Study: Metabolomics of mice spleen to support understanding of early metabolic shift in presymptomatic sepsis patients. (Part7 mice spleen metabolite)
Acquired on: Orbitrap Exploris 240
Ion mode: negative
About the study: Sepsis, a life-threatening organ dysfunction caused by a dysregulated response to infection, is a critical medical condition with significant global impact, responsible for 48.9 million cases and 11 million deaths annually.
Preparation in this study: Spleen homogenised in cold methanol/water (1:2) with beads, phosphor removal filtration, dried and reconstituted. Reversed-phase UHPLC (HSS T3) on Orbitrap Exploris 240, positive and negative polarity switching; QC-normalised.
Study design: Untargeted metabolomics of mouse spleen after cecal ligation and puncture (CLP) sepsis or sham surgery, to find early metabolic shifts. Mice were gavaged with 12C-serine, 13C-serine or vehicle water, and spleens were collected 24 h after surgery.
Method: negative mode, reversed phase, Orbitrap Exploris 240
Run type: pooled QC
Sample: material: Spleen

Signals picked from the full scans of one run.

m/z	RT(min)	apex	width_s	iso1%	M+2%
521.286	5.60	2.3e6	3	27	30
392.035	5.60	9.3e5	3	13	-
308.994	5.60	7.6e5	5	-	-
286.177	5.61	2.0e6	3	14	-
599.303	5.61	1.4e6	3	27	6
548.306	5.61	1.2e6	3	25	-
146.939	5.61	1.1e6	42	-	-
485.310	5.61	1.0e6	3	22	-
531.315	5.61	1.0e6	3	27	-
145.931	5.61	9.9e5	6	-	-
206.973	5.62	7.1e5	16	6	-
201.124	5.64	1.9e6	3	10	-
178.978	5.64	6.2e5	16	-	-
432.160	5.65	1.2e6	3	15	-
293.114	5.66	2.2e6	3	15	-
354.144	5.66	1.2e6	3	14	31
279.135	5.68	2.2e6	3	14	-
407.194	5.68	8.5e5	3	18	-
217.119	5.69	1.2e7	3	10	1
187.109	5.69	8.2e5	3	9	-
435.246	5.69	7.0e5	3	-	-
331.112	5.69	6.3e5	3	11	-
316.036	5.69	5.8e5	3	-	-
541.263	5.72	2.0e6	3	29	5
316.188	5.72	1.3e6	3	16	-
231.135	5.72	6.7e5	3	11	-
244.130	5.74	3.5e6	3	12	-
145.931	5.74	7.5e5	11	-	-
881.513	5.76	6.4e5	3	86	-
279.135	5.77	6.3e5	3	16	-
273.109	5.77	5.7e5	3	13	-
277.119	5.78	1.2e6	5	16	2
258.146	5.79	3.9e6	3	12	-
259.130	5.79	1.8e6	3	12	-
332.096	5.79	1.5e6	3	12	-
437.214	5.79	5.5e5	2	-	-
235.109	5.80	9.3e6	3	13	1
218.103	5.80	5.2e6	3	11	-
380.031	5.80	1.4e6	3	17	3
454.220	5.80	5.7e5	3	25	-
507.131	5.80	5.5e5	3	26	-
370.002	5.81	7.6e5	3	17	32
247.112	5.82	1.3e6	3	10	5
187.109	5.85	3.7e6	3	9	-
284.162	5.85	1.8e6	5	14	2
245.114	5.85	8.3e5	3	-	-
221.093	5.86	4.4e6	3	12	-
423.225	5.86	6.6e5	3	-	-
201.124	5.87	6.1e7	3	10	1
403.256	5.87	4.9e6	3	18	-
492.145	5.87	2.6e6	3	29	29
502.173	5.87	2.5e6	3	23	4
658.300	5.87	2.4e6	3	42	-
68.996	5.87	1.4e6	9	-	-
202.079	5.87	9.0e5	3	11	-
301.049	5.87	7.5e5	4	13	19
291.021	5.87	6.9e5	4	9	40
457.175	5.87	5.4e5	3	22	42
346.047	5.88	1.7e6	4	13	3
336.018	5.88	1.0e6	4	11	28
433.267	5.88	1.0e6	3	22	-
486.179	5.88	5.9e5	3	34	-
231.135	5.89	8.7e6	3	11	1
304.130	5.89	7.2e5	3	-	-
471.208	5.90	1.1e6	3	22	-
393.191	5.90	8.3e5	3	-	-
330.052	5.90	5.6e5	3	-	-
318.110	5.91	6.4e5	3	15	-
235.926	5.92	7.8e5	17	-	-
206.973	5.92	7.0e5	11	5	-
302.136	5.94	7.6e5	3	11	-
229.156	5.96	8.4e6	3	12	1
374.078	5.96	1.0e6	3	17	-
172.991	5.96	7.9e5	3	6	-
459.319	5.96	7.3e5	3	21	-
286.177	5.96	6.9e5	3	13	-
364.049	5.96	6.4e5	3	16	30
835.433	5.97	5.8e5	3	51	15
259.130	5.99	1.2e7	3	12	1
330.204	5.99	1.1e6	3	18	-
641.346	5.99	6.4e5	3	63	-
373.123	5.99	5.8e5	3	11	-
245.114	6.02	7.3e6	3	11	1
227.104	6.02	6.0e6	3	10	-
359.107	6.02	8.1e5	3	-	-
706.390	6.02	7.9e5	3	34	7
300.193	6.02	6.2e5	3	17	-
130.087	6.02	6.1e5	3	-	-
332.125	6.02	5.8e5	3	-	-
68.996	6.03	1.4e6	7	-	-
233.097	6.06	1.2e7	3	9	4
467.201	6.06	1.9e6	3	19	-
347.089	6.06	7.2e5	3	12	-
199.109	6.06	5.9e5	3	11	-
251.104	6.07	1.2e7	3	14	1
485.208	6.07	1.2e6	3	22	-
293.151	6.07	1.1e6	3	17	-
679.390	6.07	7.3e5	3	40	-
503.216	6.07	5.5e5	2	26	-
467.263	6.08	4.6e6	3	24	4
278.115	6.09	4.2e6	3	13	-
330.204	6.11	1.5e7	3	16	2
444.196	6.11	2.3e6	3	20	3
292.130	6.11	1.3e6	3	16	-
661.415	6.11	1.0e6	3	-	-
628.848	6.11	1.0e6	3	65	-
676.332	6.13	1.7e6	3	34	10
68.996	6.13	1.5e6	5	-	-
221.093	6.13	1.4e6	3	12	-
261.128	6.14	5.8e6	3	11	4
260.104	6.15	9.1e6	3	14	1
555.279	6.15	6.7e6	3	27	6
203.083	6.15	1.2e6	3	10	-
227.140	6.15	1.2e6	16	11	-
490.268	6.15	1.1e6	2	-	-
491.291	6.15	5.8e5	3	19	-
350.172	6.15	5.3e5	3	-	-
229.156	6.16	1.3e7	3	11	1
68.996	6.16	1.7e6	9	-	-
459.319	6.16	1.6e6	3	25	-
712.437	6.16	1.1e6	3	34	-
293.151	6.16	9.4e5	3	16	-
190.054	6.19	9.1e6	3	7	4
427.220	6.19	2.1e6	3	22	-
265.119	6.20	1.8e7	3	14	1
235.109	6.20	1.3e7	3	13	1
531.247	6.20	1.7e6	2	26	-
501.236	6.20	1.4e6	3	-	-
456.181	6.20	1.0e6	3	-	-
380.031	6.20	5.9e5	3	17	-
379.112	6.21	1.0e6	3	15	28
364.036	6.21	6.3e5	3	-	-
272.162	6.22	1.3e6	3	12	-
691.817	6.22	8.7e5	3	64	-
798.917	6.22	7.7e5	3	76	-
146.939	6.23	1.1e6	27	-	-
656.299	6.23	6.6e5	3	70	-
261.128	6.25	1.0e6	3	10	-
293.114	6.26	2.4e6	3	14	-
612.782	6.26	6.7e5	3	66	-
279.099	6.29	2.4e6	3	13	-
261.088	6.29	1.6e6	3	15	-
630.296	6.30	8.5e5	3	71	-
273.146	6.30	7.4e5	3	12	-
748.359	6.31	3.2e6	3	85	-
202.079	6.32	9.7e5	3	15	-
530.356	6.32	6.6e5	3	20	-
297.143	6.32	6.1e5	3	11	-
319.052	6.32	5.8e5	3	-	-
343.148	6.32	5.4e5	3	15	-
229.156	6.33	6.6e7	3	12	1
459.319	6.33	1.5e7	3	24	4
366.215	6.33	3.3e6	3	19	2
742.395	6.33	2.8e6	3	42	11
558.236	6.33	2.4e6	3	32	7
548.207	6.33	1.7e6	3	37	29
741.896	6.33	1.0e6	3	43	-
329.081	6.33	8.8e5	3	16	21
513.238	6.33	6.0e5	3	22	41
374.078	6.34	2.3e6	4	16	2
364.049	6.34	1.1e6	5	13	32
267.081	6.34	9.5e5	3	10	-
293.151	6.34	7.9e5	3	15	-
378.203	6.34	7.8e5	3	16	-
317.126	6.37	5.3e5	3	16	-
263.140	6.39	2.3e6	3	14	-
327.135	6.39	8.3e5	3	19	-
783.878	6.41	9.0e5	3	79	-
391.116	6.42	2.4e6	3	14	-
277.123	6.42	1.8e6	3	11	-
274.120	6.42	1.4e6	3	15	-
313.100	6.42	1.1e6	3	14	38
340.118	6.42	5.6e5	3	-	-
261.128	6.43	1.7e6	3	11	-
293.151	6.45	4.1e6	3	16	-
765.932	6.45	2.0e6	3	87	-
470.262	6.46	1.1e6	3	22	-
243.171	6.48	3.3e6	3	13	-
332.165	6.50	2.7e6	3	15	4
68.996	6.50	1.8e6	42	-	-
446.158	6.50	6.7e5	3	16	-
261.128	6.51	3.9e6	3	11	4
406.050	6.51	5.8e5	3	20	-
525.276	6.52	9.1e5	2	29	-
263.140	6.53	1.6e7	3	15	1
527.288	6.53	3.1e6	3	32	-
408.063	6.53	1.7e6	3	19	-
398.034	6.53	8.4e5	3	22	26
230.997	6.53	6.4e5	3	-	-
377.133	6.53	5.7e5	3	-	-
295.112	6.54	1.4e6	3	13	3
449.204	6.54	6.3e5	5	25	5
146.939	6.55	1.0e6	15	-	-
444.197	6.57	7.6e5	3	23	-
330.204	6.58	1.5e6	3	15	-
302.151	6.58	1.4e6	3	18	-
327.135	6.60	2.3e6	3	21	-
378.065	6.60	8.9e5	3	21	29
243.171	6.61	1.2e7	3	13	1
588.398	6.61	3.3e6	3	35	6
458.212	6.61	3.1e6	3	19	3
380.196	6.61	2.8e6	3	14	29
487.351	6.61	1.7e6	3	29	-
388.094	6.61	1.6e6	3	17	-
390.225	6.61	1.4e6	3	19	-
300.193	6.61	1.1e6	3	12	-
344.219	6.61	8.9e5	3	15	-
407.215	6.61	6.9e5	3	20	-
371.266	6.62	1.9e6	3	18	-
530.187	6.62	5.6e5	3	26	-
399.273	6.63	2.9e6	3	18	2
328.224	6.67	6.6e6	3	17	2
442.217	6.67	2.3e6	3	19	3
657.456	6.67	1.4e6	3	36	-
364.201	6.67	6.3e5	3	17	27
373.188	6.67	5.7e5	3	23	-
572.403	6.68	1.1e6	3	31	-
243.171	6.69	5.0e6	3	12	-
261.125	6.69	8.6e5	3	16	-
388.094	6.69	8.5e5	3	15	-
487.351	6.69	6.0e5	2	-	-
295.112	6.70	2.9e6	3	15	4
273.146	6.73	6.8e5	3	12	-
259.130	6.75	1.2e6	3	11	-
277.156	6.77	3.3e6	3	16	-
422.078	6.77	7.8e5	3	-	-
206.973	6.78	8.0e5	60	5	2
328.224	6.82	1.2e6	3	15	-
442.217	6.82	7.1e5	3	19	-
316.167	6.83	9.4e5	3	20	-
463.199	6.84	1.5e6	3	28	5
314.209	6.84	5.6e5	3	19	-
277.156	6.85	1.8e7	3	16	1
555.319	6.85	3.9e6	3	33	6
422.078	6.85	2.7e6	3	21	3
412.050	6.85	1.5e6	3	20	29
391.149	6.85	8.4e5	3	18	-
186.114	6.85	6.2e5	3	10	-
654.236	6.85	6.1e5	3	37	-
644.208	6.85	5.7e5	3	41	33
624.268	6.86	7.4e5	3	35	7
311.140	6.93	1.3e6	3	18	-
316.167	6.94	1.1e6	3	17	-
145.931	6.94	8.9e5	52	-	-
225.897	6.94	6.8e5	41	-	-
792.364	6.97	1.3e6	3	99	-
527.270	6.98	1.1e6	3	23	-
245.097	6.98	9.6e5	3	9	-
342.240	7.00	1.2e7	3	18	2
685.487	7.00	5.6e6	3	38	8
456.233	7.00	4.9e6	3	19	3
378.217	7.00	1.1e6	3	17	28
405.235	7.00	7.6e5	3	20	-
146.939	7.01	1.1e6	26	-	-
626.339	7.17	1.8e6	3	32	6
548.323	7.17	1.0e6	3	27	32
575.342	7.17	8.4e5	3	30	-
558.351	7.17	6.3e5	3	28	5
512.346	7.17	6.2e5	3	31	-
68.996	7.22	1.4e6	6	-	-
145.931	7.22	7.2e5	7	-	-
135.902	7.22	6.3e5	42	-	-
298.943	7.24	3.3e6	3	4	-
146.939	7.24	1.0e6	6	-	-
138.020	7.24	9.8e5	4	7	-
309.963	7.27	9.3e5	3	13	6
611.414	7.27	7.4e5	3	35	9
187.098	7.29	3.2e6	3	10	-
223.028	7.29	1.1e6	3	-	-
339.956	7.29	6.7e5	3	18	10
146.939	7.32	9.5e5	3	-	-
171.103	7.33	6.9e5	3	11	-
412.207	7.39	1.4e6	3	17	3
361.209	7.39	9.3e5	3	17	-
344.219	7.39	8.8e5	3	17	-
298.214	7.39	6.2e5	3	16	-
334.190	7.39	5.3e5	3	13	27
146.939	7.40	1.0e6	14	-	-
625.430	7.41	1.6e6	3	34	8
223.028	7.41	1.1e6	3	-	-
671.435	7.41	1.1e6	3	38	10
739.423	7.41	8.8e5	3	38	10
661.407	7.41	7.7e5	3	32	35
688.426	7.41	7.1e5	3	35	8
501.330	7.42	8.5e5	3	26	3
569.317	7.42	6.6e5	3	27	5
100.934	7.43	6.2e5	8	-	-
554.393	7.43	5.5e5	3	28	-
145.931	7.60	7.3e5	18	-	-
145.931	7.67	7.5e5	3	-	-
242.176	7.72	2.5e6	3	15	-
297.047	7.73	1.1e6	3	-	-
413.975	7.73	1.0e6	3	28	15
68.996	7.76	1.7e6	47	1	-
100.934	7.76	1.2e6	18	-	-
383.982	7.83	5.6e6	3	21	12
373.953	7.83	2.0e6	3	22	39
293.176	7.97	7.7e5	3	20	-
207.139	8.01	9.1e5	3	17	-
100.934	8.03	1.3e6	12	-	-
660.168	8.09	1.5e6	3	41	9
68.996	8.09	1.5e6	7	-	-
145.931	8.19	1.8e6	46	-	-
100.934	8.19	1.6e6	11	-	-
221.947	8.20	1.2e6	67	-	-
458.001	8.28	2.5e6	3	29	17
68.996	8.28	1.3e6	4	-	-
447.972	8.28	8.5e5	3	30	44
100.934	8.34	1.2e6	6	-	-
235.926	8.35	1.7e6	68	-	-
225.897	8.35	1.7e6	57	3	33
125.873	8.35	1.1e6	40	3	62
215.868	8.35	1.1e6	57	-	-
211.918	8.35	1.0e6	57	-	-
217.866	8.35	7.4e5	57	-	-
177.957	8.35	6.1e5	63	-	-
68.996	8.38	1.4e6	5	-	-
206.973	8.39	1.0e6	57	-	-
68.996	8.44	1.3e6	8	-	-
472.834	8.46	5.5e5	81	-	-
145.931	8.50	1.5e6	5	-	-
265.148	8.52	3.8e6	3	13	4
145.931	8.56	1.5e6	4	-	-
297.153	8.58	2.0e6	8	18	4
135.902	8.59	1.8e6	57	-	-
100.934	8.60	1.5e6	10	-	-
137.899	8.73	5.8e5	57	-	-
145.931	8.75	1.8e6	12	-	-
125.873	8.75	1.1e6	18	-	-
411.305	8.81	2.7e7	3	27	4
823.619	8.81	3.8e6	3	56	17
525.299	8.81	3.0e6	3	28	6
479.293	8.81	2.3e6	5	30	5
474.301	8.81	1.5e6	3	27	-
845.600	8.81	1.3e6	3	57	13
202.079	8.81	1.0e6	4	12	-
511.230	8.81	9.9e5	4	36	7
547.281	8.81	7.9e5	5	32	6
470.288	8.81	6.3e5	3	42	-
876.530	8.81	5.6e5	3	73	28
625.224	8.81	5.4e5	5	28	30
457.311	8.82	2.2e7	3	28	6
68.996	8.82	2.3e6	7	-	-
447.282	8.82	1.7e6	3	28	30
557.234	8.82	9.2e5	5	27	26
723.482	8.82	6.6e5	3	38	-
556.228	8.83	1.5e6	5	-	-
546.199	8.84	6.5e5	5	49	-
309.174	8.86	2.7e6	4	15	2
100.934	8.86	1.4e6	7	-	-
68.996	8.92	1.2e6	3	-	-
100.934	8.93	1.5e6	3	-	-
532.020	8.94	1.5e6	4	37	22
521.991	8.94	6.7e5	3	38	46
68.996	8.95	1.3e6	3	-	-
311.169	8.96	4.0e6	7	19	4
353.200	9.07	1.9e6	4	18	4
68.996	9.08	1.5e6	9	-	-
436.132	9.08	7.0e5	5	24	32
446.161	9.08	6.1e5	5	21	-
100.934	9.11	1.4e6	13	-	-
421.227	9.19	3.6e6	4	23	4
397.227	9.20	1.1e6	3	18	-
100.934	9.26	1.6e6	5	-	-
68.996	9.27	1.7e6	9	-	-
398.072	9.27	5.4e5	4	15	71
441.253	9.28	6.9e5	3	19	-
100.934	9.35	8.2e5	7	-	-
293.179	9.43	1.7e6	4	16	4
100.934	9.44	1.5e6	20	-	-
325.184	9.46	4.6e6	6	19	4
68.996	9.48	1.4e6	4	-	-
68.996	9.52	1.4e6	3	-	-
68.996	9.60	1.4e6	4	-	-
100.934	9.67	1.3e6	2	-	-
68.996	9.73	1.3e6	5	-	-
100.934	9.77	1.7e6	5	-	-
68.996	9.81	1.2e6	5	-	-
100.934	9.93	1.5e6	9	-	-
68.996	9.95	1.2e6	10	-	-
337.206	9.96	7.4e5	4	17	-
339.200	10.04	1.9e6	6	19	4
68.996	10.06	1.3e6	8	-	-
100.934	10.10	1.7e6	12	-	-
68.996	10.21	1.2e6	7	-	-
68.996	10.39	1.2e6	10	-	-
100.934	10.43	1.7e6	17	-	-
68.996	10.47	1.2e6	7	-	-
100.934	10.60	1.8e6	10	-	-
68.996	10.65	1.2e6	10	-	-
100.934	10.76	1.5e6	11	-	-
68.996	10.82	1.2e6	4	-	-
68.996	10.87	1.2e6	3	-	-
100.934	10.87	9.1e5	7	-	-
100.934	10.94	1.8e6	2	-	-
145.931	10.95	2.4e6	184	-	-
68.996	11.04	1.2e6	5	-	-
100.934	11.04	9.1e5	11	-	-
100.934	11.10	1.6e6	5	-	-
129.936	11.10	8.6e5	199	-	-
